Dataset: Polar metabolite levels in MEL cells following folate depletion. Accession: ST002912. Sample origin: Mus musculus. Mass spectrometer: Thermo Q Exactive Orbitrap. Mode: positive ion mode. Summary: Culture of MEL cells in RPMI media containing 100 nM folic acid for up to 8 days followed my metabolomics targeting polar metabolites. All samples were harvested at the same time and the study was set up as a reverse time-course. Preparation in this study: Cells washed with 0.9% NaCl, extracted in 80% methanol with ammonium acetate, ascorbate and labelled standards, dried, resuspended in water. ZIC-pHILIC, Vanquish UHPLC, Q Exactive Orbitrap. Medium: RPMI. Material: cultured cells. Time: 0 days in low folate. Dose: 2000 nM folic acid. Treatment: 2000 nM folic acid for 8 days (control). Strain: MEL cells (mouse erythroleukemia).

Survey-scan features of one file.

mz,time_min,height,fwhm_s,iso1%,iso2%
941.720,19.02,4.4e5,14,-,-
929.758,19.02,4.2e5,11,-,-
731.760,19.02,3.8e5,18,-,-
773.755,19.02,3.8e5,10,-,-
719.302,19.02,3.7e5,13,-,-
921.709,19.02,2.9e5,20,-,-
938.275,19.02,2.8e5,13,-,-
571.347,19.02,2.7e5,16,-,-
611.868,19.02,2.5e5,8,-,-
75.200,19.02,2.4e5,10,-,-
531.329,19.02,2.1e5,16,-,-
772.283,19.02,1.9e5,8,-,-
79.646,19.02,1.7e5,23,-,-
398.840,19.02,1.4e5,6,-,-
420.318,19.02,1.3e5,6,-,-
100.752,19.02,1.3e5,10,-,-
331.001,19.02,1.1e5,8,-,-
316.188,19.02,9.5e4,6,-,-
298.922,19.03,3.5e5,10,-,-
398.884,19.05,8.2e5,30,-,-
488.839,19.05,7.7e5,23,-,-
770.312,19.05,7.7e5,13,-,-
663.846,19.05,7.5e5,30,-,-
705.837,19.05,7.5e5,27,-,-
697.320,19.05,7.1e5,21,64,-
793.765,19.05,6.9e5,24,-,-
781.302,19.05,6.6e5,21,-,-
517.864,19.05,6.4e5,24,-,-
888.740,19.05,6.4e5,18,-,-
926.784,19.05,5.8e5,27,-,-
579.864,19.05,5.6e5,18,-,-
834.284,19.05,5.5e5,24,-,-
845.274,19.05,5.4e5,17,-,-
554.813,19.05,5.4e5,31,-,-
700.795,19.05,4.7e5,18,-,-
602.848,19.05,4.5e5,8,-,-
168.952,19.05,4.4e5,16,-,-
761.293,19.05,4.1e5,21,75,-
102.974,19.05,3.3e5,25,-,-
519.821,19.05,3.0e5,3,-,-
634.848,19.05,3.0e5,21,-,-
72.758,19.05,2.9e5,18,-,-
822.741,19.05,2.5e5,17,-,-
741.284,19.05,2.4e5,7,-,-
425.364,19.05,2.4e5,5,-,-
253.931,19.05,2.2e5,6,-,-
604.321,19.05,2.2e5,7,-,-
318.919,19.05,2.1e5,4,-,-
526.830,19.05,1.8e5,13,-,-
292.141,19.05,1.4e5,4,-,-
394.365,19.05,1.4e5,4,-,-
433.882,19.05,1.3e5,10,-,-
413.872,19.05,7.0e5,25,-,-
506.873,19.05,3.5e5,13,-,-
316.920,19.05,3.4e5,23,-,-
401.897,19.05,1.5e5,10,-,-
400.902,19.05,1.4e5,14,-,-
939.747,19.07,8.0e5,20,-,-
835.756,19.07,7.7e5,23,-,-
477.846,19.07,7.1e5,25,-,-
655.330,19.07,6.8e5,20,-,-
908.745,19.07,6.6e5,20,-,-
812.303,19.07,6.3e5,25,-,-
689.772,19.07,5.6e5,20,-,-
865.285,19.07,5.5e5,24,-,-
360.877,19.07,5.5e5,7,-,-
823.294,19.07,5.3e5,28,-,-
837.726,19.07,5.2e5,24,-,-
918.266,19.07,5.0e5,23,58,-
106.971,19.07,4.5e5,35,-,-
979.765,19.07,4.5e5,14,-,-
582.339,19.07,4.4e5,27,-,-
717.330,19.07,4.3e5,21,-,-
91.743,19.07,3.2e5,20,-,-
532.832,19.07,3.2e5,24,-,-
635.320,19.07,2.9e5,23,-,-
560.356,19.07,2.7e5,6,-,-
540.848,19.07,2.5e5,5,-,-
84.964,19.07,2.5e5,11,-,-
827.740,19.07,2.4e5,20,-,-
856.265,19.07,2.3e5,6,-,-
77.643,19.07,2.1e5,17,-,-
70.315,19.07,1.7e5,18,-,-
518.366,19.07,1.6e5,6,-,-
307.896,19.07,1.6e5,18,-,-
73.196,19.07,1.6e5,25,-,-
489.339,19.07,1.4e5,4,-,-
76.202,19.07,1.2e5,6,-,-
447.347,19.07,2.6e5,14,-,-
848.719,19.09,8.3e5,24,-,-
990.757,19.09,7.7e5,24,-,-
442.900,19.09,7.2e5,30,-,-
572.819,19.09,7.1e5,16,-,-
637.795,19.09,5.5e5,28,-,-
708.311,19.09,4.9e5,20,57,-
801.310,19.09,4.7e5,21,79,-
413.265,19.09,4.3e5,23,-,-
475.873,19.09,4.2e5,21,-,-
843.301,19.09,4.1e5,18,-,-
700.765,19.09,3.9e5,28,-,-
340.864,19.09,3.9e5,27,-,-
542.320,19.09,3.8e5,11,64,-
677.310,19.09,3.7e5,24,-,-
949.265,19.09,3.7e5,21,-,-
899.728,19.09,3.6e5,18,-,-
509.347,19.09,3.5e5,13,-,-
930.727,19.09,3.3e5,24,-,-
520.339,19.09,3.1e5,6,-,-
422.884,19.09,3.0e5,25,-,-
890.708,19.09,3.0e5,10,-,-
613.839,19.09,2.7e5,6,-,-
969.776,19.09,2.6e5,10,-,-
380.848,19.09,2.5e5,16,-,-
498.356,19.09,2.3e5,4,-,-
70.754,19.09,2.2e5,16,-,-
82.089,19.09,1.8e5,23,-,-
73.196,19.09,1.8e5,20,-,-
82.088,19.09,1.7e5,17,-,-
584.311,19.09,1.6e5,6,-,-
77.642,19.09,1.6e5,17,-,-
274.790,19.09,1.4e5,17,-,-
358.880,19.09,1.2e5,6,-,-
329.890,19.09,8.4e4,6,-,-
699.795,19.12,5.4e5,25,-,-
644.339,19.12,5.4e5,25,75,-
750.301,19.12,5.2e5,18,-,-
803.284,19.12,4.6e5,14,-,-
919.737,19.12,4.0e5,27,-,-
876.274,19.12,4.0e5,18,-,-
340.903,19.12,3.7e5,24,-,-
540.348,19.12,3.4e5,12,-,-
212.032,19.12,3.0e5,45,-,-
896.786,19.12,2.4e5,8,-,-
626.301,19.12,2.1e5,6,-,-
467.343,19.12,1.6e5,3,-,-
80.084,19.12,1.5e5,18,-,-
254.932,19.12,1.4e5,16,-,-
315.906,19.12,1.2e5,4,-,-
360.922,19.12,7.5e4,6,-,-
382.879,19.12,7.5e5,31,-,-
274.930,19.12,9.3e4,8,-,-
593.831,19.14,8.0e5,28,-,-
711.754,19.14,7.4e5,14,-,-
527.886,19.14,6.0e5,30,-,-
970.745,19.14,5.6e5,23,-,-
675.338,19.14,5.5e5,18,-,-
602.348,19.14,4.1e5,27,-,-
606.293,19.14,4.1e5,7,-,-
593.805,19.14,3.8e5,31,-,-
728.821,19.14,3.6e5,28,-,-
854.793,19.14,3.4e5,17,-,-
845.775,19.14,3.3e5,16,-,-
128.905,19.14,3.2e5,8,-,-
660.778,19.14,2.8e5,18,-,-
423.879,19.14,2.7e5,21,-,-
814.774,19.14,2.6e5,7,-,-
356.913,19.14,2.6e5,21,-,-
274.889,19.14,2.5e5,7,-,-
537.873,19.14,2.4e5,10,-,-
235.014,19.14,1.9e5,18,-,-
500.329,19.14,1.8e5,23,-,-
487.365,19.14,1.1e5,10,-,-
332.868,19.14,8.6e4,6,-,-
751.774,19.16,7.8e5,24,-,-
234.907,19.16,6.8e5,6,-,-
128.993,19.16,6.3e5,16,-,-
846.745,19.16,6.1e5,7,-,-
404.886,19.16,5.5e5,29,-,-
666.321,19.16,5.0e5,28,-,-
812.803,19.16,4.6e5,10,-,-
528.887,19.16,4.5e5,24,-,-
593.329,19.16,3.8e5,23,-,-
887.264,19.16,3.2e5,6,-,-
688.302,19.16,3.0e5,11,-,-
436.355,19.16,2.8e5,4,-,-
765.739,19.16,2.8e5,10,-,-
803.785,19.16,2.8e5,13,-,-
462.877,19.16,2.4e5,12,-,-
75.200,19.16,2.3e5,14,-,-
789.819,19.16,2.3e5,7,-,-
929.257,19.16,1.7e5,7,-,-
79.647,19.16,1.6e5,17,-,-
504.848,19.16,1.4e5,24,-,-
275.032,19.16,1.4e5,13,-,-
418.871,19.16,1.3e5,21,-,-
442.874,19.16,1.1e5,17,-,-
393.290,19.16,9.0e4,7,-,-
778.828,19.19,8.5e5,28,-,-
455.864,19.19,7.0e5,25,-,-
728.321,19.19,6.9e5,21,-,-
549.868,19.19,5.1e5,11,-,-
814.273,19.19,4.6e5,11,-,-
128.962,19.19,4.0e5,20,-,-
686.830,19.19,3.7e5,16,-,-
529.356,19.19,3.7e5,3,-,-
761.793,19.19,3.1e5,10,-,-
938.275,19.19,2.8e5,7,-,-
678.813,19.19,2.6e5,27,-,-
444.850,19.19,2.3e5,11,-,-
467.842,19.19,2.3e5,6,-,-
382.904,19.19,2.2e5,30,-,-
546.793,19.19,2.1e5,38,-,-
414.269,19.19,1.7e5,13,-,-
340.712,19.19,9.5e4,7,-,-
128.960,19.21,8.2e5,23,-,-
770.312,19.21,5.5e5,7,-,-
747.829,19.21,5.3e5,7,-,-
381.903,19.21,4.2e5,30,-,-
91.743,19.21,3.1e5,14,-,-
615.311,19.21,2.4e5,6,-,-
647.782,19.21,2.4e5,9,-,-
518.366,19.21,1.9e5,6,-,-
885.795,19.21,1.8e5,6,-,-
127.969,19.21,1.6e5,8,-,-
91.421,19.21,1.6e5,6,-,-
436.856,19.21,1.4e5,6,-,-
540.849,19.21,1.4e5,7,-,-
941.718,19.23,3.9e5,7,-,-
719.302,19.23,3.2e5,9,-,-
444.873,19.23,3.0e5,28,-,-
433.331,19.23,1.8e5,3,-,-
943.690,19.23,1.8e5,6,-,-
918.766,19.23,1.7e5,7,-,-
446.813,19.23,1.3e5,13,-,-
251.944,19.23,1.1e5,4,-,-
524.836,19.23,1.1e5,4,-,-
334.865,19.23,8.8e4,7,-,-
170.950,19.26,5.5e5,38,-,-
84.963,19.26,2.0e5,11,-,-
340.854,19.26,1.2e5,3,-,-
531.815,19.26,1.0e5,6,-,-
341.051,19.26,7.3e4,3,-,-
292.920,19.26,7.2e4,4,-,-
394.364,19.26,6.6e4,7,-,-
128.904,19.28,2.7e5,14,-,-
700.795,19.28,2.0e5,7,-,-
616.813,19.28,1.8e5,11,-,-
646.312,19.28,1.5e5,6,-,-
286.928,19.29,1.9e5,17,-,-
519.821,19.29,8.6e4,7,-,-
162.953,19.31,2.0e5,21,-,-
359.921,19.31,1.6e5,9,-,-
234.822,19.31,1.5e5,7,-,-
352.899,19.31,9.7e4,17,-,-
401.897,19.31,8.8e4,17,-,-
332.868,19.31,7.6e4,4,-,-
374.857,19.33,3.5e5,23,-,-
128.965,19.33,2.4e5,7,-,-
484.843,19.33,1.8e5,20,-,-
140.068,19.33,1.3e5,11,-,-
166.975,19.33,1.0e5,11,-,-
498.830,19.33,1.0e5,7,-,-
398.872,19.33,6.2e4,4,-,-
234.929,19.35,5.4e5,7,-,-
537.873,19.35,1.5e5,10,-,-
624.829,19.35,1.2e5,6,-,-
296.051,19.35,8.5e4,7,-,-
528.833,19.35,8.5e4,4,-,-
261.130,19.35,8.3e4,11,-,-
209.942,19.35,8.1e4,7,-,-
358.880,19.35,7.5e4,11,-,-
400.903,19.35,7.3e4,4,-,-
485.898,19.35,7.2e4,4,-,-
434.857,19.35,7.1e4,7,-,-
582.272,19.38,4.6e5,63,-,-
625.801,19.38,2.5e5,4,-,-
129.003,19.38,1.9e5,10,-,-
136.950,19.38,1.9e5,19,-,-
128.938,19.38,1.6e5,16,-,-
132.102,19.38,8.0e4,20,-,-
274.885,19.38,7.9e4,4,-,-
478.835,19.38,7.4e4,4,-,-
531.330,19.38,6.7e4,3,-,-
356.897,19.38,6.5e4,3,-,-
572.818,19.40,1.4e5,4,-,-
662.815,19.40,1.2e5,9,-,-
567.842,19.40,9.8e4,9,-,-
292.141,19.40,1.0e5,9,-,-
484.895,19.42,4.5e5,24,-,-
316.187,19.42,1.1e5,16,-,-
378.905,19.42,1.1e5,6,-,-
746.797,19.42,8.8e4,6,-,-
485.831,19.42,6.9e4,6,-,-
268.917,19.42,6.4e4,6,-,-
609.832,19.45,1.4e5,4,-,-
788.787,19.45,1.1e5,9,-,-
736.747,19.45,9.7e4,11,-,-
651.824,19.45,9.6e4,7,-,-
735.805,19.45,8.6e4,6,-,-
432.850,19.45,8.2e4,4,-,-
682.824,19.45,8.2e4,7,-,-
436.840,19.45,7.7e4,11,-,-
536.841,19.45,6.6e4,7,-,-
140.971,19.47,5.9e5,26,-,-
206.943,19.47,2.2e5,21,-,-
630.784,19.47,1.9e5,11,-,-
263.146,19.47,1.9e5,30,-,-
589.824,19.47,1.2e5,6,-,-
693.814,19.47,1.0e5,6,-,-
631.814,19.47,1.0e5,6,-,-
583.275,19.47,9.7e4,20,-,-
798.747,19.47,8.5e4,7,-,-
611.804,19.47,7.1e4,6,-,-
922.749,19.47,6.9e4,6,-,-
516.833,19.47,6.3e4,6,-,-
162.929,19.50,4.2e5,27,-,-
180.964,19.50,2.6e5,26,-,-
652.764,19.50,1.4e5,14,-,-
820.728,19.50,1.0e5,10,-,-
186.944,19.50,8.7e4,9,-,-
547.834,19.50,8.7e4,7,-,-
128.964,19.50,8.6e4,6,-,-
128.949,19.52,5.7e5,6,-,-
502.812,19.52,4.7e5,10,-,-
440.838,19.52,4.5e5,12,-,-
396.874,19.52,4.1e5,10,3,-
568.783,19.52,3.8e5,11,-,-
292.882,19.52,2.8e5,10,-,-
546.803,19.52,2.5e5,9,-,-
608.802,19.52,2.2e5,10,-,-
670.802,19.52,2.1e5,10,-,-
692.784,19.52,1.8e5,13,-,-
648.820,19.52,1.7e5,10,-,-
608.776,19.52,1.7e5,13,-,-
674.746,19.52,1.6e5,9,-,-
714.766,19.52,1.5e5,11,-,-
291.887,19.52,1.2e5,9,27,-
732.802,19.52,1.2e5,7,-,-
330.876,19.52,1.1e5,9,-,-
252.896,19.52,1.1e5,7,-,-
626.837,19.52,7.4e4,7,-,-
754.782,19.52,7.4e4,6,-,-
480.856,19.52,3.4e5,10,5,10
524.820,19.52,3.1e5,10,2,11
464.818,19.52,7.1e4,9,-,-
418.856,19.54,6.4e5,11,6,8
542.857,19.54,3.9e5,10,10,14
502.838,19.54,3.8e5,10,2,9
586.820,19.54,2.5e5,10,-,-
564.838,19.54,2.3e5,12,-,-
336.871,19.54,1.6e5,7,-,-
144.921,19.54,1.4e5,9,-,-
646.758,19.54,1.1e5,9,-,-
96.957,19.54,9.3e4,17,-,-
390.831,19.54,9.0e4,9,-,-
458.874,19.54,6.1e4,10,-,-
224.912,19.57,4.2e5,13,-,-
268.902,19.57,4.1e5,12,-,-
456.812,19.57,2.4e5,9,-,-
584.758,19.57,2.1e5,9,-,-
496.830,19.57,2.0e5,9,-,-
358.853,19.57,1.6e5,10,-,-
624.775,19.57,1.1e5,7,-,-
602.793,19.57,1.1e5,9,-,-
562.776,19.57,1.0e5,7,-,-
668.740,19.57,9.3e4,9,-,-
624.749,19.57,9.0e4,9,-,-
664.794,19.57,8.9e4,9,-,-
708.757,19.57,8.5e4,6,-,-
328.881,19.57,8.4e4,8,-,-
690.720,19.57,7.1e4,6,-,-
730.741,19.57,7.0e4,7,-,-
478.794,19.57,4.9e5,7,-,-
374.892,19.57,1.1e5,10,-,-
480.792,19.57,6.8e4,6,-,-
145.931,19.59,3.8e5,13,-,-
228.909,19.59,3.0e5,12,-,-
558.830,19.59,2.9e5,9,-,-
144.922,19.59,2.2e5,6,-,-
144.922,19.59,2.2e5,10,-,-
518.786,19.59,2.1e5,6,-,-
144.933,19.59,2.0e5,10,-,-
518.812,19.59,1.9e5,7,-,-
290.910,19.59,1.7e5,8,-,-
580.812,19.59,1.5e5,9,-,-
540.794,19.59,1.2e5,7,-,-
324.856,19.59,1.1e5,27,-,-
414.820,19.59,1.1e5,6,-,-
500.869,19.59,9.5e4,9,-,-
144.974,19.59,6.7e4,13,-,-
314.889,19.59,6.6e4,6,-,-
684.712,19.59,6.2e4,7,-,-
412.822,19.60,5.9e5,9,-,-
434.830,19.60,3.2e5,9,2,-
284.867,19.60,1.4e5,10,-,-
328.865,19.62,6.6e5,10,6,15
494.768,19.62,3.9e5,6,-,-
412.848,19.62,2.5e5,10,2,-
472.786,19.62,1.9e5,8,-,-
600.732,19.62,1.4e5,7,-,-
534.760,19.62,1.4e5,7,-,-
578.750,19.62,1.0e5,6,-,-
556.767,19.62,9.9e4,7,-,-
640.749,19.62,9.8e4,6,-,-
618.767,19.62,8.6e4,7,-,-
196.938,19.62,8.3e4,10,-,-
680.766,19.62,8.2e4,7,-,-
496.766,19.62,7.5e4,6,-,-
702.749,19.62,7.4e4,7,-,-
700.686,19.62,7.1e4,6,-,-
